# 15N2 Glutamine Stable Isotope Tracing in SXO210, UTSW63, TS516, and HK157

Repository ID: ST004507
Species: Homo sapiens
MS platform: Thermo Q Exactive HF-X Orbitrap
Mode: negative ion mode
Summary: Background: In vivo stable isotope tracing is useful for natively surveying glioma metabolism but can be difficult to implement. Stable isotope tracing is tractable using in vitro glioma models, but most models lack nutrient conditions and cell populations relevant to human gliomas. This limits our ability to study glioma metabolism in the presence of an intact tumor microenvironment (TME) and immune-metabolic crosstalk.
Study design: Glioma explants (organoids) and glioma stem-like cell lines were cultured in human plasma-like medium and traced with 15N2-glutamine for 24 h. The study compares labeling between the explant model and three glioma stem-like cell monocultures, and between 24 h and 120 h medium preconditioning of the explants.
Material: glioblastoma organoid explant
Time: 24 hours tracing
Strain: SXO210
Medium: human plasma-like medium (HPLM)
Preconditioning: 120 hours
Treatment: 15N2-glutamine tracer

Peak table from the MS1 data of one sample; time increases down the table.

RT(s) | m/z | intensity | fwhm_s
191 | 237.080 | 1.1e5 | 31
191 | 100.004 | 1.1e5 | 19
191 | 283.211 | 1.0e5 | 10
193 | 83.025 | 8.9e5 | 6
193 | 132.066 | 3.1e5 | 19
193 | 76.971 | 2.4e5 | 15
193 | 104.072 | 2.4e5 | 24
193 | 325.166 | 1.8e5 | 59
193 | 165.023 | 1.7e5 | 28
193 | 76.983 | 1.6e5 | 39
193 | 127.015 | 1.5e5 | 60
193 | 288.058 | 1.4e5 | 39
193 | 208.015 | 1.4e5 | 8
193 | 211.134 | 1.4e5 | 44
193 | 220.887 | 1.3e5 | 44
193 | 194.937 | 1.2e5 | 28
193 | 184.061 | 9.7e4 | 13
194 | 77.970 | 4.2e5 | 93
194 | 170.997 | 3.3e5 | 141
194 | 138.937 | 1.1e5 | 23
195 | 192.088 | 2.6e5 | 25
195 | 192.957 | 2.2e5 | 77
195 | 247.072 | 1.3e5 | 8
195 | 186.113 | 8.0e4 | 8
196 | 136.991 | 3.8e5 | 93
196 | 130.957 | 2.8e5 | 99
196 | 285.207 | 1.9e5 | 34
196 | 210.914 | 1.8e5 | 61
196 | 151.903 | 1.4e5 | 16
196 | 172.106 | 1.3e5 | 14
196 | 424.307 | 1.1e5 | 8
196 | 105.019 | 1.1e5 | 25
196 | 121.054 | 1.0e5 | 40
196 | 326.197 | 7.5e4 | 9
197 | 154.947 | 8.6e5 | 49
197 | 166.051 | 2.9e5 | 23
197 | 333.091 | 2.8e5 | 27
197 | 192.049 | 2.3e5 | 18
197 | 328.184 | 1.7e5 | 25
197 | 261.113 | 1.3e5 | 7
197 | 209.049 | 1.1e5 | 15
197 | 169.050 | 9.9e4 | 7
197 | 310.174 | 9.7e4 | 15
198 | 78.967 | 3.2e5 | 41
198 | 142.020 | 1.7e5 | 34
198 | 764.563 | 1.3e5 | 30
198 | 227.165 | 1.3e5 | 40
198 | 342.134 | 1.3e5 | 13
198 | 115.003 | 9.3e4 | 7
198 | 111.045 | 8.3e4 | 8
199 | 232.924 | 2.6e5 | 81
199 | 333.207 | 1.2e5 | 15
199 | 160.911 | 1.1e5 | 17
199 | 196.025 | 1.1e5 | 10
199 | 226.181 | 1.0e5 | 9
201 | 156.991 | 6.5e5 | 74
201 | 156.001 | 6.2e5 | 121
201 | 122.022 | 2.7e5 | 36
201 | 147.946 | 2.6e5 | 28
201 | 135.948 | 2.0e5 | 16
201 | 194.940 | 1.7e5 | 50
201 | 168.019 | 1.6e5 | 49
201 | 139.978 | 7.5e4 | 19
202 | 149.944 | 1.8e5 | 28
202 | 197.155 | 1.0e5 | 13
202 | 337.236 | 1.0e5 | 9
203 | 135.916 | 2.8e5 | 22
203 | 122.025 | 1.9e5 | 47
203 | 76.958 | 1.4e5 | 23
203 | 463.129 | 1.3e5 | 26
203 | 142.996 | 1.1e5 | 8
203 | 130.931 | 1.1e5 | 18
204 | 99.006 | 3.6e5 | 74
204 | 129.092 | 3.3e5 | 17
204 | 125.900 | 3.2e5 | 31
204 | 164.980 | 2.8e5 | 24
204 | 79.957 | 2.6e5 | 8
204 | 284.096 | 2.6e5 | 18
204 | 157.989 | 2.2e5 | 60
204 | 185.155 | 1.4e5 | 40
204 | 357.228 | 8.2e4 | 16
205 | 238.108 | 5.6e5 | 46
205 | 309.170 | 5.0e5 | 56
205 | 149.905 | 4.0e5 | 26
205 | 173.949 | 2.4e5 | 14
205 | 308.187 | 1.9e5 | 48
205 | 444.174 | 1.5e5 | 9
205 | 151.903 | 1.5e5 | 8
205 | 197.049 | 1.5e5 | 28
205 | 279.163 | 1.4e5 | 54
206 | 199.007 | 4.5e5 | 14
206 | 180.033 | 4.4e5 | 15
206 | 283.191 | 2.1e5 | 48
206 | 263.093 | 1.8e5 | 10
206 | 447.064 | 1.6e5 | 27
206 | 277.144 | 1.5e5 | 60
206 | 175.948 | 1.3e5 | 17
206 | 170.082 | 1.3e5 | 13
207 | 269.103 | 3.2e5 | 16
207 | 217.072 | 2.9e5 | 11
